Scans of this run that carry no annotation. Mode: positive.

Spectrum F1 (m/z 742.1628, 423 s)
184.070|34,264.268|329,278.286|93,544.543|164,552.554|41,562.554|436,580.558|86,601.526|75,627.517|31,724.607|999

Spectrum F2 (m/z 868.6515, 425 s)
184.073|111,683.594|270,810.598|999

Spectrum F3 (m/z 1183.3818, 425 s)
289.149|118,588.310|76,614.326|79,760.582|93,887.574|90,937.097|126,993.649|116,1087.339|101,1087.668|81,1120.359|325,1120.694|436,1123.725|76,1139.703|96,1173.261|143,1173.771|83,1177.704|107,1178.039|132,1183.386|999

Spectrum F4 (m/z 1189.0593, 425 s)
289.150|76,937.105|70,993.650|70,1050.194|80,1087.337|65,1087.673|69,1120.359|339,1120.694|303,1123.728|62,1139.370|58,1139.709|63,1173.258|92,1173.763|71,1177.710|91,1178.042|83,1183.384|999,1183.719|884,1189.048|78

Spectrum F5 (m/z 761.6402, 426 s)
86.098|31,125.000|67,184.073|999,185.076|424,759.146|129

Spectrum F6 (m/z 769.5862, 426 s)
341.305|82,342.308|76,627.532|118,628.534|999

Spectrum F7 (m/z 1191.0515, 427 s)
289.153|114,534.528|136,552.529|109,760.577|197,825.394|89,924.477|93,995.137|115,1051.700|143,1122.031|329,1122.359|230,1127.709|115,1128.028|96,1175.260|117,1179.710|103,1185.057|859,1185.389|999,1185.724|169,1191.047|764

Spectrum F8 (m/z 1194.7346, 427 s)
289.149|115,937.103|82,993.647|69,1050.186|90,1087.336|88,1087.668|91,1120.359|305,1120.692|390,1123.725|81,1173.251|115,1173.754|82,1177.710|123,1178.042|96,1183.382|999,1183.719|811,1184.050|85,1189.057|105,1189.396|107

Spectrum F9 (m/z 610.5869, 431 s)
59.063|319,252.270|35,264.269|171,311.258|199,312.261|298,313.264|187,337.274|163,338.277|312,339.281|248,534.525|54,562.553|31,573.487|31,574.490|27,574.556|87,575.492|871,592.564|343,593.505|239,610.580|999

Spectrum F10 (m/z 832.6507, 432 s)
184.074|140,647.596|718,774.600|999

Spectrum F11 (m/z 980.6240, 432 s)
184.072|101,786.597|999,980.624|269

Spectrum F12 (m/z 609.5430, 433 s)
311.258|342,312.262|340,337.274|319,338.278|415,574.490|999,592.501|264

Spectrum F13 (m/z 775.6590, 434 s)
184.074|999,185.076|282,264.267|46,265.272|51,313.274|85,314.277|66,339.289|84,340.293|71,575.559|49,576.560|55,577.563|106,578.521|271,593.568|47,594.572|51,595.574|127,596.530|81,757.626|506,773.113|83

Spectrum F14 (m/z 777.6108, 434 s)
184.073|171,185.076|68,186.078|40,294.314|38,307.299|41,308.302|32,385.273|833,386.277|999,392.292|455,393.295|362,508.282|53,509.284|73,635.540|30,636.541|497,759.549|63,775.078|47

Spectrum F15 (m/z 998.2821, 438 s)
147.066|9,266.999|18,281.050|61,297.077|20,341.017|37,355.068|178,371.101|200,429.087|144,445.120|134,503.098|72,519.146|28,593.133|14,760.582|9,761.608|12,947.249|13,963.238|92,963.277|30,998.284|999

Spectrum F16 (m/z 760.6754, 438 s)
125.000|59,184.073|999,185.076|325,742.626|97,758.193|69

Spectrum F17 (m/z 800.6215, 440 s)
184.074|118,262.252|18,263.256|21,264.266|23,337.274|31,339.287|67,341.306|28,600.574|25,601.568|33,602.575|105,603.531|104,619.580|35,620.587|118,621.540|42,638.596|27,740.481|47,782.635|453,800.615|999

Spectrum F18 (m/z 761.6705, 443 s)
184.074|999,185.076|287,186.078|86,743.630|45,759.187|38

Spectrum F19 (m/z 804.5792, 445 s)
184.073|95,388.263|20,389.305|30,390.278|47,415.320|129,417.336|49,619.562|21,663.569|89,746.603|570,804.590|999

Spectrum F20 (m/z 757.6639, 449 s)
264.268|219,265.272|165,559.563|145,576.570|88,577.574|482,595.584|70,739.625|999

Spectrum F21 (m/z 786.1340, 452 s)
184.073|860,264.268|182,576.571|78,588.569|368,590.588|44,606.577|372,767.643|131,768.633|999

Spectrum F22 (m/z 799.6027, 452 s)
184.073|199,262.253|188,584.574|95,601.574|127,602.583|409,619.579|207,620.595|65,658.573|40,764.636|999,781.634|522,782.646|741,788.614|139

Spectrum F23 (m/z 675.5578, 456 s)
59.063|999,203.180|62,213.160|42,287.240|49,313.275|334

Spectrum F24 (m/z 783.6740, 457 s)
262.253|176,263.257|115,585.578|130,602.583|76,603.588|415,621.597|53,765.640|999

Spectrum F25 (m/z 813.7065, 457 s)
184.074|999,185.077|88,262.254|76,263.257|48,603.589|44,614.586|42,615.588|252,617.603|30,632.594|43,633.598|294,795.651|848,811.072|35

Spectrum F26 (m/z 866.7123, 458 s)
59.064|22,184.074|32,185.076|6,262.051|38,262.254|14,264.271|9,610.591|19,628.601|72,646.624|5,681.579|13,790.654|164,808.570|8,808.666|53,830.638|6,866.712|999

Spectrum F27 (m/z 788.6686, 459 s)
86.098|41,125.000|95,184.073|999,184.851|40,184.963|61,185.072|67,185.169|34,524.368|68,605.547|31,608.595|43,626.605|55,786.085|196

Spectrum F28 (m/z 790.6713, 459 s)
125.000|37,184.073|999,185.076|414,186.078|179,605.549|329,610.594|38,788.082|67

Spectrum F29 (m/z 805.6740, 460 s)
184.073|259,392.293|36,393.294|26,413.307|64,414.308|73,537.323|10,606.549|10,607.560|8,608.594|63,626.606|107,642.632|9,643.623|12,664.572|49,747.608|70,787.581|8,788.657|101,790.626|13,805.671|999

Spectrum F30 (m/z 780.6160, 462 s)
294.316|36,307.300|44,364.261|118,389.305|999,390.279|46,391.320|108,392.292|481,417.336|351,512.314|88,639.569|507,762.576|57

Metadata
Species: Mus musculus
Sample: method: QTOF positive mode; strain: BTBR; time: 36 weeks of age; material: sciatic nerve; genotype: wild type; treatment: control diet
Dataset: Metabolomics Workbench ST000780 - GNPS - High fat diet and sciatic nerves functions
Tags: Metabolomics Workbench, ST000780, MS analysis
MassIVE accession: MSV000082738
